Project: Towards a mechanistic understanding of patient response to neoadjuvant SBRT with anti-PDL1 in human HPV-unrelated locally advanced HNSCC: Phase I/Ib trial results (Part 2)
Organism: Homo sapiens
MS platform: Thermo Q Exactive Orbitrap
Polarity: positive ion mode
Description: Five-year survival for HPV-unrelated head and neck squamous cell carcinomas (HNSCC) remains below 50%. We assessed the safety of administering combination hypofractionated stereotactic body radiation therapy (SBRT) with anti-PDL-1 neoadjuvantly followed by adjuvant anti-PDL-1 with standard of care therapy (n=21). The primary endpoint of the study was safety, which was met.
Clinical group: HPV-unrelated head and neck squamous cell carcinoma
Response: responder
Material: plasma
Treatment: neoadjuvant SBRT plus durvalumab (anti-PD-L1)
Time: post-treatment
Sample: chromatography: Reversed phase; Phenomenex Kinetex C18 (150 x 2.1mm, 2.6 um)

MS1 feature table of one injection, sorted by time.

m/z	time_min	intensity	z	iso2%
99.014	0.06	7.5e4	-	-
184.961	0.07	2.0e4	-	-
165.091	0.07	1.9e4	-	-
115.095	0.07	1.8e4	-	-
136.925	0.07	1.8e4	-	-
177.956	0.07	1.8e4	-	-
129.054	0.08	2.5e4	-	-
83.037	0.08	2.5e4	-	-
206.988	0.08	2.3e4	-	-
173.080	0.08	2.2e4	-	-
344.014	0.09	2.0e4	-	-
271.226	0.09	1.9e4	-	-
253.070	0.10	2.8e4	-	-
133.097	0.10	2.8e4	-	-
157.122	0.10	2.7e4	-	-
156.997	0.10	2.6e4	-	-
123.080	0.10	2.4e4	-	-
133.927	0.10	2.4e4	-	-
209.153	0.10	2.3e4	-	-
173.117	0.10	2.1e4	-	-
122.096	0.10	2.1e4	-	-
289.980	0.10	2.0e4	-	-
278.897	0.10	1.8e4	-	-
134.081	0.10	2.2e4	-	-
135.926	0.10	1.9e4	-	-
193.999	0.10	1.8e4	-	-
99.013	0.11	5.3e4	-	-
354.012	0.11	2.8e4	-	-
171.138	0.11	1.9e4	-	-
72.937	0.12	2.0e4	-	-
111.080	0.12	1.9e4	-	-
131.534	0.13	4.2e5	-	-
132.531	0.13	1.6e5	-	-
122.547	0.13	1.3e5	-	-
325.220	0.13	3.6e4	-	-
202.974	0.13	2.7e4	-	-
323.885	0.13	2.5e4	-	-
166.004	0.13	2.4e4	-	-
242.042	0.13	2.3e4	-	-
182.947	0.13	2.2e4	-	-
296.863	0.13	2.2e4	-	-
129.053	0.13	2.2e4	-	-
254.050	0.13	2.2e4	-	-
195.138	0.13	2.2e4	-	-
119.014	0.13	2.1e4	-	-
367.991	0.13	2.1e4	-	-
127.112	0.13	1.9e4	-	-
229.011	0.14	2.6e4	-	-
213.024	0.14	2.4e4	-	-
153.936	0.14	2.4e4	-	-
80.948	0.14	1.8e4	-	-
159.084	0.15	2.3e4	-	-
201.991	0.15	1.9e4	-	-
142.962	0.15	1.8e4	-	-
138.980	0.17	2.5e4	-	-
241.216	0.17	2.3e4	-	-
209.028	0.17	2.0e4	-	-
184.961	0.17	2.1e4	-	-
189.997	0.17	1.9e4	-	-
174.113	0.17	1.9e4	-	-
162.002	0.18	2.8e4	-	-
204.989	0.18	2.1e4	-	-
200.012	0.18	2.0e4	-	-
125.038	0.18	1.9e4	-	-
324.883	0.18	3.1e4	-	-
326.937	0.18	2.9e4	-	-
176.927	0.18	2.5e4	-	-
128.971	0.18	2.3e4	-	-
234.170	0.18	2.2e4	-	-
295.896	0.18	2.1e4	-	-
179.990	0.18	2.1e4	-	-
96.515	0.20	2.3e4	-	-
153.948	0.20	1.8e4	-	-
110.522	0.21	9.3e4	-	-
180.950	0.21	3.0e4	-	-
129.053	0.21	2.6e4	-	-
202.012	0.21	2.6e4	-	-
83.536	0.21	2.5e4	-	-
157.948	0.21	2.5e4	-	-
660.838	0.21	2.3e4	-	-
101.079	0.21	1.8e4	-	-
94.545	0.21	2.8e4	-	-
101.011	0.23	2.6e4	-	-
185.154	0.23	2.2e4	-	-
87.004	0.23	1.9e4	-	-
250.147	0.25	2.2e4	-	-
118.065	0.25	1.7e4	-	-
324.883	0.25	2.5e4	-	-
114.066	0.25	2.5e4	-	-
137.079	0.25	2.4e4	-	-
207.985	0.25	2.4e4	-	-
97.065	0.25	2.4e4	-	-
101.011	0.26	2.9e4	-	-
200.991	0.26	2.9e4	-	-
116.082	0.26	2.2e4	-	-
110.060	0.26	1.8e4	-	-
84.960	0.26	2.6e4	-	-
171.138	0.26	2.5e4	-	-
221.994	0.26	2.1e4	-	-
235.169	0.27	2.6e4	-	-
121.966	0.27	2.5e4	-	-
351.012	0.27	2.4e4	-	-
159.084	0.27	2.2e4	-	-
184.961	0.27	2.1e4	-	-
229.011	0.27	2.1e4	-	-
85.028	0.28	2.6e4	-	-
96.515	0.28	2.5e4	-	-
242.042	0.28	2.4e4	-	-
126.055	0.28	2.4e4	-	-
202.012	0.28	2.3e4	-	-
83.037	0.28	2.2e4	-	-
157.948	0.28	2.0e4	-	-
278.897	0.29	2.2e4	-	-
153.936	0.29	2.2e4	-	-
99.014	0.29	5.6e4	-	-
115.039	0.30	1.8e4	-	-
129.055	0.31	2.1e4	-	-
122.096	0.31	2.0e4	-	-
185.153	0.32	2.6e4	-	-
112.076	0.32	2.3e4	-	-
173.117	0.32	2.2e4	-	-
135.117	0.32	2.0e4	-	-
164.995	0.32	1.9e4	-	-
209.028	0.33	2.2e4	-	-
183.138	0.33	2.1e4	-	-
83.536	0.33	2.0e4	-	-
101.079	0.33	1.8e4	-	-
113.107	0.34	2.3e4	-	-
101.011	0.34	2.9e4	-	-
135.101	0.35	2.1e4	-	-
168.123	0.35	1.7e4	-	-
211.131	0.36	2.0e4	-	-
85.040	0.36	1.8e4	-	-
354.011	0.36	2.9e4	-	-
118.065	0.36	2.1e4	-	-
211.044	0.38	2.5e4	-	-
116.524	0.38	3.0e4	-	-
123.080	0.38	2.9e4	-	-
126.091	0.38	2.6e4	-	-
234.170	0.38	2.4e4	-	-
145.960	0.38	2.0e4	-	-
189.980	0.38	1.8e4	-	-
159.006	0.39	2.3e4	-	-
221.994	0.39	2.0e4	-	-
127.112	0.39	2.0e4	-	-
72.937	0.39	2.0e4	-	-
97.065	0.39	2.3e4	-	-
135.926	0.39	2.2e4	-	-
242.042	0.40	1.9e4	-	-
160.097	0.40	1.9e4	-	-
99.014	0.41	6.6e4	-	-
173.081	0.41	3.1e4	-	-
101.012	0.41	3.1e4	-	-
146.081	0.41	3.0e4	-	-
125.060	0.41	2.3e4	-	-
135.117	0.41	2.4e4	-	-
135.102	0.42	2.2e4	-	-
223.096	0.43	2.0e4	-	-
209.153	0.43	1.9e4	-	-
148.933	0.43	1.8e4	-	-
176.927	0.43	2.7e4	-	-
253.070	0.43	2.4e4	-	-
324.883	0.43	2.2e4	-	-
134.081	0.43	2.1e4	-	-
367.991	0.43	2.0e4	-	-
115.039	0.43	1.8e4	-	-
70.492	0.44	3.0e4	-	-
80.948	0.44	2.5e4	-	-
162.002	0.44	2.4e4	-	-
202.974	0.44	2.3e4	-	-
234.170	0.44	2.3e4	-	-
156.102	0.44	2.2e4	-	-
168.123	0.44	2.0e4	-	-
146.961	0.44	2.3e4	-	-
115.095	0.44	1.9e4	-	-
157.948	0.44	1.9e4	-	-
117.980	0.44	1.7e4	-	-
101.079	0.44	1.7e4	-	-
132.066	0.45	2.6e4	-	-
214.988	0.45	2.5e4	-	-
227.200	0.45	2.3e4	-	-
250.147	0.45	2.3e4	-	-
111.080	0.47	1.9e4	-	-
132.035	0.48	3.4e4	-	-
161.128	0.48	3.0e4	-	-
129.054	0.48	2.4e4	-	-
153.936	0.48	2.4e4	-	-
112.076	0.48	2.1e4	-	-
174.112	0.48	2.1e4	-	-
166.004	0.48	2.0e4	-	-
86.079	0.49	1.9e4	-	-
236.956	0.49	2.3e4	-	-
254.050	0.49	2.2e4	-	-
202.011	0.49	2.2e4	-	-
147.076	0.49	1.7e4	-	-
114.066	0.50	2.4e4	-	-
157.097	0.50	2.4e4	-	-
159.965	0.50	2.3e4	-	-
278.897	0.50	2.0e4	-	-
172.018	0.51	3.1e4	-	-
113.107	0.51	3.0e4	-	-
189.980	0.51	2.4e4	-	-
165.091	0.51	2.1e4	-	-
211.044	0.51	2.0e4	-	-
85.040	0.51	2.0e4	-	-
371.020	0.51	2.7e4	-	-
101.011	0.51	2.6e4	-	-
241.216	0.51	2.0e4	-	-
234.133	0.51	1.7e4	-	-
126.091	0.52	2.5e4	-	-
326.937	0.52	2.4e4	-	-
91.028	0.52	2.2e4	-	-
156.997	0.53	2.3e4	-	-
99.013	0.54	5.1e4	-	-
138.055	0.54	2.5e4	-	-
125.060	0.54	2.4e4	-	-
159.083	0.54	2.3e4	-	-
206.988	0.54	2.0e4	-	-
151.950	0.56	4.9e5	-	-
180.950	0.56	2.7e5	-	-
167.963	0.56	2.6e5	-	-
182.947	0.56	2.3e5	-	-
169.960	0.56	1.6e5	-	-
171.959	0.56	1.2e5	-	-
139.924	0.56	1.2e5	-	-
110.522	0.56	1.1e5	-	-
153.948	0.57	3.4e5	-	-
162.984	0.57	1.2e5	-	-
121.958	0.57	1.2e5	-	-
89.507	0.57	3.6e5	-	-
271.916	0.57	3.4e5	-	-
272.961	0.57	3.1e5	-	-
283.993	0.57	2.6e5	-	-
84.011	0.57	2.5e5	-	-
115.957	0.57	2.2e5	-	-
279.910	0.57	2.1e5	-	-
198.010	0.57	2.1e5	-	-
133.968	0.57	2.0e5	-	-
273.916	0.57	1.8e5	-	-
312.942	0.57	1.7e5	-	-
251.929	0.57	1.7e5	-	-
136.062	0.57	1.5e5	-	-
281.907	0.57	1.5e5	-	-
325.019	0.57	1.4e5	-	-
108.067	0.57	1.4e5	-	-
258.943	0.57	1.2e5	-	-
320.937	0.57	1.1e5	-	-
174.995	0.57	7.0e4	-	-
229.937	0.58	2.4e5	-	-
254.986	0.58	1.8e5	-	-
263.946	0.58	1.5e5	-	-
256.983	0.58	1.2e5	-	-
231.970	0.58	1.2e5	-	-
144.992	0.58	1.1e5	-	-
195.061	0.58	9.3e4	-	-
276.954	0.58	8.5e4	-	-
159.017	0.58	2.4e5	-	-
101.053	0.58	1.8e5	-	-
442.877	0.58	1.6e5	-	-
115.557	0.58	1.1e5	-	-
114.026	0.58	7.5e4	-	-
74.033	0.59	5.0e5	-	-
143.004	0.59	4.5e5	-	-
353.946	0.59	3.9e5	1	-
165.051	0.59	2.8e5	-	-
299.963	0.59	1.2e5	-	-
302.003	0.59	1.1e5	-	-
278.910	0.59	1.1e5	-	-
225.029	0.59	1.1e5	-	-
231.935	0.59	1.1e5	-	-
120.032	0.59	1.1e5	-	-
249.945	0.59	1.0e5	-	-
65.011	0.59	9.5e4	-	-
387.934	0.59	9.2e4	-	-
84.038	0.59	2.9e5	-	-
279.924	0.59	2.4e5	-	-
117.990	0.59	2.1e5	-	-
359.895	0.59	1.7e5	-	-
483.904	0.59	1.6e5	-	-
161.014	0.59	1.5e5	-	-
235.952	0.59	1.5e5	-	-
371.957	0.59	1.0e5	-	-
284.985	0.59	8.7e4	-	-
234.961	0.60	5.1e5	-	-
118.035	0.60	4.9e5	-	-
165.067	0.60	4.3e5	-	-
299.970	0.60	4.1e5	-	-
72.009	0.60	4.0e5	-	-
362.885	0.60	3.8e5	-	-
499.881	0.60	3.8e5	-	-
274.914	0.60	3.5e5	-	-
328.897	0.60	3.4e5	-	-
263.925	0.60	3.3e5	-	-
315.941	0.60	3.3e5	-	-
346.908	0.60	3.3e5	-	-
93.015	0.60	3.1e5	-	-
184.003	0.60	2.9e5	-	-
105.003	0.60	2.9e5	-	-
156.014	0.60	2.8e5	-	-
300.963	0.60	2.8e5	-	-
101.528	0.60	2.7e5	-	-
170.066	0.60	2.7e5	-	-
218.984	0.60	2.6e5	-	-
91.527	0.60	2.5e5	-	-
136.008	0.60	2.5e5	-	-
146.499	0.60	2.5e5	-	-
247.912	0.60	2.4e5	-	-
184.030	0.60	2.4e5	-	-
158.981	0.60	2.3e5	-	-
260.924	0.60	2.3e5	-	-
225.986	0.60	2.3e5	-	-
126.983	0.60	2.3e5	-	-
134.991	0.60	2.2e5	-	-
216.018	0.60	2.1e5	-	-
212.032	0.60	2.0e5	-	-
159.024	0.60	2.0e5	-	-
588.813	0.60	1.9e5	-	-
340.996	0.60	1.7e5	-	-
211.039	0.60	1.7e5	-	-
197.040	0.60	1.7e5	-	-
92.024	0.60	1.6e5	-	-
142.071	0.60	1.5e5	-	-
292.924	0.60	1.4e5	-	-
105.021	0.60	1.4e5	-	-
134.012	0.60	1.4e5	-	-
174.991	0.60	1.4e5	-	-
244.085	0.60	1.4e5	-	-
314.943	0.60	1.3e5	-	-
68.982	0.60	1.2e5	-	-
70.511	0.60	1.2e5	-	-
320.950	0.60	1.2e5	-	-
115.028	0.60	1.1e5	-	-
394.973	0.60	1.1e5	-	-
188.023	0.60	1.1e5	-	-
361.892	0.60	1.0e5	-	-
474.832	0.60	4.8e5	-	-
82.019	0.60	4.6e5	-	-
181.028	0.60	4.5e5	-	-
97.534	0.60	4.4e5	-	-
143.011	0.60	4.3e5	-	-
186.043	0.60	4.3e5	-	-
426.928	0.60	4.2e5	-	-
140.002	0.60	3.8e5	-	-
341.436	0.60	3.8e5	-	-
147.516	0.60	3.7e5	-	-
104.523	0.60	3.7e5	-	-
410.950	0.60	3.7e5	-	-
437.911	0.60	3.6e5	-	-
333.447	0.60	3.4e5	-	-
186.019	0.60	3.1e5	-	-
231.065	0.60	3.1e5	-	-
375.873	0.60	2.8e5	-	-
515.859	0.60	2.7e5	-	-
175.003	0.60	2.3e5	-	-
190.965	0.60	2.2e5	-	-
104.532	0.60	2.0e5	-	-
138.511	0.60	2.0e5	-	-
80.988	0.60	2.0e5	-	-
157.028	0.60	2.0e5	-	-
211.478	0.60	1.7e5	-	-
155.505	0.60	1.7e5	-	-
89.545	0.60	1.7e5	-	-
158.012	0.60	1.6e5	-	-
103.532	0.60	1.6e5	-	-
190.002	0.60	1.5e5	-	-
111.537	0.60	1.5e5	-	-
236.921	0.60	1.5e5	-	-
158.049	0.60	1.5e5	-	-
88.953	0.60	1.4e5	-	-
117.022	0.60	1.4e5	-	-
243.959	0.60	1.3e5	-	-
455.909	0.60	1.3e5	-	-
74.975	0.60	1.3e5	-	-
81.016	0.60	9.8e4	-	-
464.872	0.61	5.0e5	-	-
548.837	0.61	4.6e5	-	-
111.549	0.61	3.1e5	-	-
115.086	0.61	2.8e5	-	-
81.014	0.61	2.7e5	-	-
124.543	0.61	2.6e5	-	-
177.996	0.61	2.6e5	-	-
106.029	0.61	2.4e5	-	-
113.035	0.61	2.3e5	-	-
253.047	0.61	2.0e5	-	-
291.976	0.61	1.6e5	-	-
182.902	0.61	1.2e5	-	-
170.009	0.61	9.2e4	-	-
606.864	0.61	3.6e5	-	-
616.824	0.61	3.2e5	-	-
278.893	0.61	2.9e5	-	-
173.078	0.61	2.9e5	-	-
742.838	0.61	2.7e5	-	-
414.867	0.61	2.6e5	-	-
300.915	0.61	2.2e5	-	-
321.034	0.61	1.6e5	-	-
307.018	0.61	1.3e5	-	-
74.096	0.61	1.2e5	-	-
758.816	0.62	5.0e5	-	-
826.803	0.62	4.0e5	-	-
612.880	0.62	3.9e5	-	-
